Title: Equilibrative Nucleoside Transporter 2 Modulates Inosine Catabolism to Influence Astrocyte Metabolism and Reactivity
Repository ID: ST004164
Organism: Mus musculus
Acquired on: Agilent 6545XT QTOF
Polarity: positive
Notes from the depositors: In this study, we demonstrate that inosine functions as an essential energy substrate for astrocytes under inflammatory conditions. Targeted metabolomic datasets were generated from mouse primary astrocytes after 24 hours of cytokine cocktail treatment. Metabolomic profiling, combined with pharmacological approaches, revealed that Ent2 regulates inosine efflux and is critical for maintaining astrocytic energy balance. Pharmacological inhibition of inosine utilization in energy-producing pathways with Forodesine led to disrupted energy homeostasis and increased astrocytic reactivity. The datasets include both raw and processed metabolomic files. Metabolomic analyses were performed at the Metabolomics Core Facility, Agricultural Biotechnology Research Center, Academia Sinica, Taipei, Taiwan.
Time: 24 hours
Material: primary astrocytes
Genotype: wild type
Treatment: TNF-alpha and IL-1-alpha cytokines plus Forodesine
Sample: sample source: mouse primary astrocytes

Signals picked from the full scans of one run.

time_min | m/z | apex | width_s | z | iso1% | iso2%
10.46 | 288.087 | 2.7e2 | 5 | - | - | -
10.49 | 83.050 | 3.3e2 | 4 | - | - | -
10.49 | 170.117 | 3.1e2 | 7 | - | - | -
10.49 | 619.182 | 2.6e2 | 5 | - | - | -
10.50 | 438.100 | 3.3e2 | 2 | - | - | -
10.50 | 337.141 | 2.9e2 | 5 | - | - | -
10.50 | 202.105 | 3.7e2 | 15 | - | - | -
10.50 | 165.054 | 3.1e2 | 9 | - | - | -
10.52 | 108.044 | 3.5e2 | 6 | - | - | -
10.53 | 359.123 | 7.4e2 | 179 | - | - | -
10.53 | 430.160 | 2.8e2 | 5 | - | - | -
10.54 | 129.102 | 3.7e2 | 24 | - | - | -
10.57 | 337.142 | 3.5e2 | 4 | - | - | -
10.57 | 165.054 | 3.2e2 | 2 | - | - | -
10.57 | 94.065 | 2.8e2 | 3 | - | - | -
10.58 | 98.975 | 3.9e2 | 11 | - | - | -
10.58 | 123.116 | 3.3e2 | 15 | - | - | -
10.59 | 125.071 | 4.3e2 | 38 | - | - | -
10.62 | 438.099 | 3.5e2 | 6 | - | - | -
10.63 | 111.081 | 5.7e2 | 32 | - | - | -
10.64 | 119.087 | 3.3e2 | 8 | - | - | -
10.64 | 320.873 | 3.8e2 | 8 | - | - | -
10.64 | 121.064 | 2.7e2 | 3 | - | - | -
10.65 | 124.076 | 5.7e2 | 2 | - | - | -
10.65 | 436.112 | 3.5e2 | 23 | - | - | -
10.67 | 125.060 | 3.3e2 | 4 | - | - | -
10.67 | 108.044 | 3.1e2 | 9 | - | - | -
10.68 | 154.086 | 3.0e2 | 5 | - | - | -
10.69 | 137.097 | 4.1e2 | 7 | - | - | -
10.69 | 128.070 | 4.9e2 | 108 | - | - | -
10.70 | 143.154 | 3.7e2 | 10 | - | - | -
10.70 | 195.122 | 3.5e2 | 14 | - | - | -
10.70 | 98.976 | 3.2e2 | 5 | - | - | -
10.71 | 142.122 | 3.2e2 | 5 | - | - | -
10.71 | 288.087 | 2.5e2 | 2 | - | - | -
10.72 | 152.070 | 3.9e2 | 10 | - | - | -
10.72 | 267.120 | 3.6e2 | 7 | - | - | -
10.72 | 427.377 | 3.1e2 | 13 | - | - | -
10.72 | 170.117 | 3.0e2 | 7 | - | - | -
10.74 | 124.077 | 4.7e2 | 8 | - | - | -
10.74 | 438.099 | 2.5e2 | 3 | - | - | -
10.74 | 195.139 | 2.6e2 | 4 | - | - | -
10.75 | 141.091 | 3.0e2 | 6 | - | - | -
10.75 | 202.105 | 3.0e2 | 15 | - | - | -
10.77 | 112.076 | 3.8e2 | 18 | - | - | -
10.78 | 436.089 | 3.0e2 | 3 | - | - | -
10.79 | 183.101 | 2.4e2 | 2 | - | - | -
10.79 | 165.054 | 3.0e2 | 4 | - | - | -
10.79 | 121.064 | 2.9e2 | 8 | - | - | -
10.81 | 98.975 | 2.6e2 | 6 | - | - | -
10.82 | 212.095 | 5.7e2 | 213 | - | - | -
10.84 | 337.141 | 2.9e2 | 12 | - | - | -
10.84 | 143.154 | 3.3e2 | 7 | - | - | -
10.86 | 139.095 | 3.2e2 | 7 | - | - | -
10.86 | 183.102 | 3.2e2 | 4 | - | - | -
10.88 | 137.097 | 3.2e2 | 7 | - | - | -
10.88 | 427.376 | 2.9e2 | 8 | - | - | -
10.89 | 70.065 | 3.4e2 | 3 | - | - | -
10.90 | 195.138 | 2.9e2 | 10 | - | - | -
10.91 | 55.054 | 4.0e2 | 26 | - | - | -
10.91 | 438.100 | 3.2e2 | 11 | - | - | -
10.92 | 251.981 | 2.8e2 | 6 | - | - | -
10.93 | 154.086 | 2.9e2 | 12 | - | - | -
10.94 | 77.038 | 6.2e2 | 204 | - | - | -
10.94 | 109.064 | 5.5e2 | 27 | - | - | -
10.94 | 619.181 | 2.8e2 | 4 | - | - | -
10.96 | 195.122 | 2.9e2 | 4 | - | - | -
10.97 | 223.045 | 3.3e2 | 12 | - | - | -
10.97 | 165.054 | 3.3e2 | 2 | - | - | -
11.00 | 267.119 | 3.6e2 | 6 | - | - | -
11.00 | 430.160 | 3.6e2 | 24 | - | - | -
11.00 | 382.876 | 3.0e2 | 7 | - | - | -
11.00 | 121.064 | 2.8e2 | 3 | - | - | -
11.03 | 143.154 | 2.8e2 | 9 | - | - | -
11.04 | 137.097 | 3.5e2 | 17 | - | - | -
11.04 | 123.117 | 3.4e2 | 4 | - | - | -
11.05 | 111.044 | 3.2e2 | 4 | - | - | -
11.05 | 202.105 | 3.1e2 | 9 | - | - | -
11.06 | 436.090 | 3.6e2 | 14 | - | - | -
11.06 | 154.086 | 3.2e2 | 3 | - | - | -
11.07 | 108.080 | 2.7e2 | 4 | - | - | -
11.08 | 183.102 | 2.5e2 | 3 | - | - | -
11.10 | 195.122 | 3.9e2 | 5 | - | - | -
11.11 | 203.222 | 3.8e2 | 69 | - | - | -
11.11 | 337.142 | 3.1e2 | 11 | - | - | -
11.12 | 121.040 | 3.4e2 | 4 | - | - | -
11.13 | 223.045 | 3.0e2 | 14 | - | - | -
11.14 | 153.138 | 2.9e2 | 4 | - | - | -
11.14 | 125.071 | 3.6e2 | 7 | - | - | -
11.15 | 165.054 | 3.4e2 | 5 | - | - | -
11.16 | 125.096 | 3.2e2 | 3 | - | - | -
11.17 | 180.998 | 6.9e2 | 174 | - | - | -
11.17 | 111.044 | 3.3e2 | 5 | - | - | -
11.18 | 225.131 | 6.9e2 | 355 | - | - | -
11.18 | 98.975 | 3.3e2 | 17 | - | - | -
11.18 | 430.160 | 2.5e2 | 5 | - | - | -
11.19 | 166.086 | 3.0e2 | 3 | - | - | -
11.19 | 182.081 | 3.0e2 | 12 | - | - | -
11.19 | 288.087 | 2.7e2 | 3 | - | - | -
11.19 | 94.065 | 2.5e2 | 2 | - | - | -
11.20 | 436.089 | 3.6e2 | 12 | - | - | -
11.20 | 83.050 | 2.9e2 | 4 | - | - | -
11.26 | 112.076 | 4.2e2 | 9 | - | - | -
11.26 | 125.071 | 3.9e2 | 8 | - | - | -
11.26 | 85.065 | 2.3e2 | 5 | - | - | -
11.27 | 111.080 | 5.6e2 | 25 | - | - | -
11.27 | 195.137 | 3.0e2 | 5 | - | - | -
11.28 | 119.087 | 4.0e2 | 32 | - | - | -
11.29 | 149.024 | 9.6e2 | 109 | - | - | -
11.30 | 152.070 | 3.9e2 | 36 | - | - | -
11.31 | 123.056 | 3.0e2 | 4 | - | - | -
11.34 | 125.096 | 3.5e2 | 9 | - | - | -
11.34 | 422.331 | 2.6e2 | 2 | - | - | -
11.34 | 114.092 | 2.9e2 | 3 | - | - | -
11.35 | 186.112 | 2.7e2 | 6 | - | - | -
11.37 | 109.064 | 4.7e2 | 9 | - | - | -
11.37 | 124.076 | 4.5e2 | 39 | - | - | -
11.38 | 142.122 | 3.9e2 | 3 | - | - | -
11.38 | 155.108 | 3.2e2 | 7 | - | - | -
11.39 | 195.122 | 3.9e2 | 12 | - | - | -
11.39 | 141.090 | 3.3e2 | 3 | - | - | -
11.39 | 418.101 | 2.3e2 | 3 | - | - | -
11.40 | 447.344 | 8.1e2 | 31 | - | - | -
11.40 | 449.359 | 5.2e2 | 38 | - | - | -
11.41 | 421.328 | 9.4e2 | 143 | - | - | -
11.41 | 112.076 | 5.0e2 | 24 | - | - | -
11.41 | 619.181 | 4.6e2 | 88 | - | - | -
11.42 | 425.362 | 7.5e2 | 23 | - | - | -
11.42 | 108.081 | 3.1e2 | 5 | - | - | -
11.43 | 182.081 | 3.5e2 | 4 | - | - | -
11.43 | 382.876 | 3.0e2 | 13 | - | - | -
11.43 | 181.123 | 2.7e2 | 5 | - | - | -
11.44 | 166.086 | 3.6e2 | 15 | - | - | -
11.44 | 156.961 | 3.0e2 | 3 | - | - | -
11.44 | 114.092 | 3.0e2 | 5 | - | - | -
11.45 | 427.377 | 8.4e2 | 25 | - | - | -
11.45 | 125.071 | 3.2e2 | 6 | - | - | -
11.46 | 463.317 | 3.5e2 | 16 | - | - | -
11.47 | 399.347 | 9.1e2 | 135 | - | - | -
11.47 | 98.975 | 2.8e2 | 6 | - | - | -
11.48 | 116.071 | 3.2e2 | 4 | - | - | -
11.49 | 139.094 | 3.0e2 | 12 | - | - | -
11.49 | 337.141 | 2.7e2 | 4 | - | - | -
11.51 | 237.194 | 3.3e2 | 9 | - | - | -
11.52 | 137.097 | 3.8e2 | 23 | - | - | -
11.52 | 153.138 | 3.8e2 | 30 | - | - | -
11.52 | 382.876 | 3.1e2 | 6 | - | - | -
11.53 | 436.090 | 4.0e2 | 17 | - | - | -
11.53 | 121.040 | 2.8e2 | 11 | - | - | -
11.54 | 123.055 | 3.0e2 | 10 | - | - | -
11.54 | 111.055 | 2.8e2 | 5 | - | - | -
11.55 | 180.102 | 2.9e2 | 6 | - | - | -
11.58 | 183.102 | 4.0e2 | 23 | - | - | -
11.59 | 304.899 | 8.8e2 | 154 | - | - | -
11.59 | 182.082 | 3.3e2 | 7 | - | - | -
11.59 | 303.902 | 2.4e2 | 4 | - | - | -
11.61 | 436.112 | 5.3e2 | 78 | - | - | -
11.61 | 195.123 | 3.7e2 | 2 | - | - | -
11.61 | 235.060 | 2.8e2 | 6 | - | - | -
11.63 | 413.265 | 5.2e2 | 195 | - | - | -
11.63 | 95.060 | 2.9e2 | 7 | - | - | -
11.63 | 71.086 | 2.7e2 | 4 | - | - | -
11.64 | 382.876 | 2.2e2 | 3 | - | - | -
11.64 | 111.080 | 6.4e2 | 4 | - | - | -
11.64 | 124.085 | 3.1e2 | 8 | - | - | -
11.65 | 112.095 | 3.6e2 | 4 | - | - | -
11.66 | 438.100 | 5.0e2 | 73 | - | - | -
11.67 | 124.077 | 4.5e2 | 7 | - | - | -
11.67 | 141.091 | 2.8e2 | 2 | - | - | -
11.67 | 419.088 | 2.5e2 | 5 | - | - | -
11.68 | 663.452 | 4.2e2 | 8 | - | - | -
11.69 | 109.064 | 4.4e2 | 9 | - | - | -
11.69 | 288.288 | 2.9e2 | 7 | - | - | -
11.69 | 170.117 | 3.1e2 | 3 | - | - | -
11.72 | 680.478 | 3.9e2 | 13 | - | - | -
11.72 | 203.222 | 3.6e2 | 4 | - | - | -
11.72 | 108.080 | 3.5e2 | 10 | - | - | -
11.74 | 85.065 | 3.8e2 | 8 | - | - | -
11.75 | 94.065 | 3.6e2 | 11 | - | - | -
11.77 | 83.050 | 3.5e2 | 3 | - | - | -
11.78 | 382.876 | 3.7e2 | 6 | - | - | -
11.78 | 135.081 | 3.3e2 | 5 | - | - | -
11.79 | 74.096 | 3.3e2 | 3 | - | - | -
11.81 | 80.050 | 3.7e2 | 6 | - | - | -
11.82 | 136.062 | 3.1e2 | 14 | - | - | -
11.84 | 157.169 | 4.2e2 | 19 | - | - | -
11.86 | 100.076 | 5.5e2 | 31 | - | - | -
11.87 | 169.133 | 3.4e2 | 15 | - | - | -
11.87 | 94.065 | 3.3e2 | 9 | - | - | -
11.88 | 153.138 | 4.6e2 | 178 | - | - | -
11.88 | 105.954 | 3.0e2 | 4 | - | - | -
11.89 | 85.065 | 3.6e2 | 3 | - | - | -
11.90 | 109.064 | 5.2e2 | 23 | - | - | -
11.90 | 244.932 | 3.0e2 | 13 | - | - | -
11.90 | 138.128 | 3.0e2 | 6 | - | - | -
11.92 | 758.219 | 7.3e2 | 19 | 1 | 68 | -
11.93 | 121.040 | 3.0e2 | 4 | - | - | -
11.93 | 141.091 | 3.0e2 | 3 | - | - | -
11.94 | 245.197 | 3.8e2 | 29 | - | - | -
11.96 | 55.054 | 3.3e2 | 3 | - | - | -
11.97 | 422.331 | 2.8e2 | 3 | - | - | -
11.97 | 136.062 | 2.7e2 | 4 | - | - | -
11.98 | 111.044 | 4.0e2 | 56 | - | - | -
11.99 | 760.218 | 3.9e2 | 18 | - | - | -
12.00 | 152.070 | 3.9e2 | 50 | - | - | -
12.00 | 98.975 | 3.4e2 | 25 | - | - | -
12.02 | 320.873 | 4.2e2 | 99 | - | - | -
12.02 | 143.117 | 2.7e2 | 4 | - | - | -
12.02 | 393.287 | 2.5e2 | 5 | - | - | -
12.03 | 155.107 | 3.7e2 | 6 | - | - | -
12.04 | 112.095 | 3.5e2 | 14 | - | - | -
12.04 | 123.055 | 2.9e2 | 6 | - | - | -
12.08 | 71.086 | 2.9e2 | 4 | - | - | -
12.09 | 211.134 | 3.1e2 | 4 | - | - | -
12.10 | 85.065 | 4.8e2 | 8 | - | - | -
12.11 | 198.196 | 3.2e2 | 7 | - | - | -
12.12 | 124.076 | 4.2e2 | 6 | - | - | -
12.12 | 55.054 | 4.0e2 | 7 | - | - | -
12.13 | 83.050 | 4.0e2 | 10 | - | - | -
12.14 | 225.131 | 3.2e2 | 9 | - | - | -
12.14 | 250.891 | 2.9e2 | 14 | - | - | -
12.14 | 170.118 | 2.9e2 | 6 | - | - | -
12.15 | 143.117 | 4.3e2 | 7 | - | - | -
12.15 | 832.237 | 3.0e2 | 2 | - | - | -
12.16 | 125.096 | 3.5e2 | 8 | - | - | -
12.18 | 169.133 | 3.0e2 | 8 | - | - | -
12.23 | 265.003 | 3.2e2 | 9 | - | - | -
12.24 | 195.122 | 3.3e2 | 5 | - | - | -
12.25 | 211.134 | 3.1e2 | 6 | - | - | -
12.26 | 118.122 | 3.2e2 | 3 | - | - | -
12.28 | 169.133 | 2.7e2 | 3 | - | - | -
12.29 | 250.987 | 5.6e2 | 151 | - | - | -
12.30 | 239.127 | 3.2e2 | 10 | - | - | -
12.31 | 110.060 | 3.0e2 | 5 | - | - | -
12.33 | 183.102 | 5.1e2 | 82 | - | - | -
12.33 | 85.084 | 3.2e2 | 4 | - | - | -
12.35 | 102.128 | 6.1e2 | 104 | - | - | -
12.35 | 124.076 | 5.7e2 | 10 | - | - | -
12.35 | 107.086 | 4.9e2 | 101 | - | - | -
12.35 | 152.071 | 2.9e2 | 2 | - | - | -
12.36 | 100.079 | 3.4e2 | 6 | - | - | -
12.37 | 438.100 | 3.1e2 | 7 | - | - | -
12.38 | 202.105 | 7.1e2 | 36 | - | - | -
12.38 | 118.122 | 3.2e2 | 3 | - | - | -
12.38 | 123.055 | 2.8e2 | 7 | - | - | -
12.39 | 98.975 | 2.9e2 | 8 | - | - | -
12.41 | 250.891 | 3.1e2 | 3 | - | - | -
12.42 | 55.054 | 5.0e2 | 38 | - | - | -
12.42 | 181.124 | 4.3e2 | 13 | - | - | -
12.42 | 155.108 | 3.9e2 | 13 | - | - | -
12.43 | 94.065 | 4.5e2 | 13 | - | - | -
12.43 | 123.117 | 4.5e2 | 104 | - | - | -
12.44 | 225.133 | 3.1e2 | 4 | - | - | -
12.45 | 253.142 | 3.3e2 | 15 | - | - | -
12.46 | 100.076 | 4.1e2 | 3 | - | - | -
12.46 | 123.055 | 3.7e2 | 4 | - | - | -
12.47 | 255.195 | 3.5e2 | 11 | - | - | -
12.48 | 123.081 | 1.3e3 | 151 | - | - | -
12.48 | 139.051 | 6.9e2 | 138 | - | - | -
12.48 | 121.101 | 6.7e2 | 76 | - | - | -
12.48 | 391.284 | 5.3e2 | 162 | - | - | -
12.48 | 111.044 | 4.6e2 | 35 | - | - | -
12.48 | 181.124 | 3.5e2 | 3 | - | - | -
12.48 | 100.082 | 2.8e2 | 7 | - | - | -
12.49 | 83.050 | 3.4e2 | 4 | - | - | -
12.49 | 108.080 | 3.3e2 | 11 | - | - | -
12.50 | 108.044 | 5.3e2 | 98 | - | - | -
12.50 | 438.099 | 2.7e2 | 4 | - | - | -
12.51 | 94.065 | 3.3e2 | 23 | - | - | -
12.51 | 180.102 | 3.1e2 | 12 | - | - | -
12.51 | 127.111 | 2.8e2 | 2 | - | - | -
12.53 | 165.091 | 3.6e2 | 9 | - | - | -
12.53 | 181.133 | 3.5e2 | 4 | - | - | -
12.54 | 152.107 | 4.1e2 | 34 | - | - | -
12.57 | 149.096 | 2.5e2 | 4 | - | - | -
12.58 | 97.065 | 1.2e3 | 172 | - | - | -
12.58 | 169.086 | 6.1e2 | 112 | - | - | -
12.58 | 195.122 | 3.9e2 | 24 | - | - | -
12.58 | 239.127 | 3.2e2 | 9 | - | - | -
12.58 | 209.154 | 3.1e2 | 3 | - | - | -
12.58 | 251.982 | 7.7e2 | 93 | - | - | -
12.59 | 195.138 | 6.1e2 | 91 | - | - | -
12.60 | 108.080 | 4.6e2 | 6 | - | - | -
12.62 | 83.050 | 4.3e2 | 11 | - | - | -
12.62 | 85.065 | 4.0e2 | 28 | - | - | -
12.62 | 437.302 | 2.9e2 | 4 | - | - | -
12.62 | 159.168 | 2.4e2 | 2 | - | - | -
12.63 | 181.124 | 4.1e2 | 7 | - | - | -
12.63 | 110.096 | 3.6e2 | 13 | - | - | -
12.63 | 153.091 | 5.8e2 | 30 | - | - | -
12.64 | 128.070 | 4.1e2 | 49 | - | - | -
12.65 | 84.045 | 3.6e2 | 6 | - | - | -
12.66 | 422.331 | 2.7e2 | 3 | - | - | -
12.68 | 429.240 | 3.2e2 | 12 | - | - | -
12.68 | 185.118 | 3.1e2 | 9 | - | - | -
12.68 | 85.084 | 2.7e2 | 10 | - | - | -
12.68 | 170.118 | 3.6e2 | 25 | - | - | -
12.68 | 255.195 | 2.9e2 | 13 | - | - | -
12.68 | 83.085 | 2.5e2 | 5 | - | - | -
12.69 | 139.075 | 6.8e2 | 113 | - | - | -
12.70 | 138.127 | 3.6e2 | 44 | - | - | -
12.70 | 227.127 | 2.7e2 | 5 | - | - | -
12.71 | 156.139 | 1.1e3 | 87 | - | - | -
12.71 | 109.064 | 7.1e2 | 33 | - | - | -
12.72 | 95.086 | 8.5e2 | 324 | - | - | -
12.72 | 211.133 | 3.9e2 | 60 | - | - | -
12.72 | 169.133 | 3.8e2 | 35 | - | - | -
12.72 | 193.122 | 3.5e2 | 33 | - | - | -
12.72 | 239.127 | 3.3e2 | 7 | - | - | -
12.73 | 123.055 | 5.5e2 | 31 | - | - | -
12.73 | 265.003 | 5.0e2 | 78 | - | - | -
12.74 | 437.301 | 2.8e2 | 3 | - | - | -
12.75 | 109.101 | 6.3e2 | 137 | - | - | -
12.76 | 114.092 | 3.7e2 | 15 | - | - | -
12.76 | 422.331 | 2.6e2 | 3 | - | - | -
12.77 | 115.076 | 5.5e2 | 148 | - | - | -
12.77 | 85.065 | 4.3e2 | 51 | - | - | -
12.77 | 253.227 | 2.9e2 | 8 | - | - | -
12.78 | 167.107 | 1.1e3 | 127 | - | - | -
12.78 | 141.091 | 4.1e2 | 21 | - | - | -
12.78 | 118.122 | 3.7e2 | 17 | - | - | -
12.78 | 83.086 | 3.4e2 | 5 | - | - | -
12.79 | 110.096 | 3.5e2 | 9 | - | - | -
12.80 | 463.317 | 3.5e2 | 44 | - | - | -
12.80 | 198.113 | 3.4e2 | 2 | - | - | -
12.80 | 84.045 | 3.3e2 | 4 | - | - | -
12.80 | 245.197 | 2.8e2 | 3 | - | - | -
12.80 | 111.055 | 2.8e2 | 6 | - | - | -
12.82 | 137.097 | 6.4e2 | 16 | - | - | -
12.83 | 196.169 | 9.7e2 | 102 | - | - | -
12.83 | 195.123 | 4.0e2 | 7 | - | - | -
12.85 | 102.091 | 3.7e2 | 7 | - | - | -
12.85 | 95.060 | 3.4e2 | 6 | - | - | -
12.86 | 241.002 | 7.9e2 | 94 | - | - | -
12.86 | 253.142 | 3.6e2 | 5 | - | - | -
12.86 | 436.111 | 3.4e2 | 4 | - | - | -
12.86 | 437.302 | 2.6e2 | 7 | - | - | -
12.88 | 228.195 | 3.4e2 | 4 | - | - | -
12.88 | 184.180 | 3.2e2 | 7 | - | - | -
12.89 | 124.076 | 6.9e2 | 6 | - | - | -
12.90 | 251.125 | 3.5e2 | 6 | - | - | -
12.90 | 85.085 | 2.8e2 | 9 | - | - | -
12.91 | 108.080 | 3.9e2 | 12 | - | - | -
12.91 | 111.044 | 3.5e2 | 17 | - | - | -
12.92 | 79.054 | 5.2e2 | 434 | - | - | -
12.92 | 114.092 | 3.8e2 | 8 | - | - | -
12.92 | 110.060 | 3.4e2 | 4 | - | - | -
12.93 | 127.075 | 5.5e2 | 107 | - | - | -
12.93 | 131.163 | 2.5e2 | 3 | - | - | -
12.95 | 198.113 | 3.0e2 | 2 | - | - | -
12.96 | 142.122 | 6.8e2 | 73 | - | - | -
12.96 | 619.181 | 2.7e2 | 3 | - | - | -
12.97 | 155.108 | 2.5e2 | 4 | - | - | -
12.97 | 81.070 | 9.8e2 | 114 | - | - | -
12.97 | 125.096 | 3.8e2 | 5 | - | - | -
12.97 | 320.873 | 3.6e2 | 5 | - | - | -
12.98 | 113.060 | 6.5e2 | 139 | - | - | -
12.98 | 169.133 | 4.0e2 | 4 | - | - | -
12.98 | 135.081 | 3.2e2 | 6 | - | - | -
12.98 | 179.106 | 3.2e2 | 9 | - | - | -
12.98 | 181.128 | 3.0e2 | 4 | - | - | -
12.98 | 255.196 | 2.8e2 | 4 | - | - | -
12.99 | 99.044 | 6.1e2 | 131 | - | - | -
12.99 | 222.113 | 3.7e2 | 21 | - | - | -
12.99 | 110.096 | 3.5e2 | 12 | - | - | -
13.00 | 196.966 | 2.5e2 | 5 | - | - | -
13.01 | 444.403 | 2.9e2 | 3 | - | - | -
13.02 | 124.076 | 8.0e2 | 4 | - | - | -
13.02 | 112.076 | 4.8e2 | 131 | - | - | -
13.03 | 128.070 | 4.8e2 | 17 | - | - | -
13.03 | 170.118 | 4.5e2 | 14 | - | - | -
13.03 | 136.062 | 3.9e2 | 74 | - | - | -
13.03 | 228.195 | 2.9e2 | 2 | - | - | -
13.04 | 253.227 | 3.7e2 | 14 | - | - | -
13.04 | 213.992 | 3.5e2 | 51 | - | - | -
13.04 | 85.084 | 3.1e2 | 12 | - | - | -
13.04 | 266.865 | 2.9e2 | 7 | - | - | -
13.05 | 137.097 | 4.3e2 | 3 | - | - | -
13.07 | 55.054 | 3.7e2 | 7 | - | - | -
13.07 | 463.316 | 3.5e2 | 6 | - | - | -
13.07 | 108.080 | 3.6e2 | 6 | - | - | -
13.09 | 214.179 | 4.6e2 | 65 | - | - | -
13.09 | 152.107 | 3.7e2 | 13 | - | - | -
13.09 | 198.196 | 3.6e2 | 8 | - | - | -
13.09 | 131.163 | 3.6e2 | 6 | - | - | -
13.10 | 196.965 | 2.3e2 | 2 | - | - | -
13.11 | 239.127 | 3.8e2 | 30 | - | - | -
13.11 | 429.239 | 3.0e2 | 5 | - | - | -
13.12 | 103.086 | 8.6e2 | 123 | - | - | -
13.12 | 193.122 | 3.3e2 | 9 | - | - | -
13.12 | 80.050 | 2.9e2 | 7 | - | - | -
13.13 | 169.133 | 3.3e2 | 7 | - | - | -
13.14 | 138.127 | 3.7e2 | 15 | - | - | -
13.14 | 155.108 | 3.2e2 | 10 | - | - | -
13.15 | 108.081 | 3.3e2 | 8 | - | - | -
13.16 | 320.873 | 2.6e2 | 7 | - | - | -
13.17 | 234.917 | 2.7e2 | 7 | - | - | -
13.17 | 110.060 | 4.0e2 | 11 | - | - | -
13.18 | 181.125 | 4.0e2 | 10 | - | - | -
13.18 | 123.055 | 2.9e2 | 4 | - | - | -
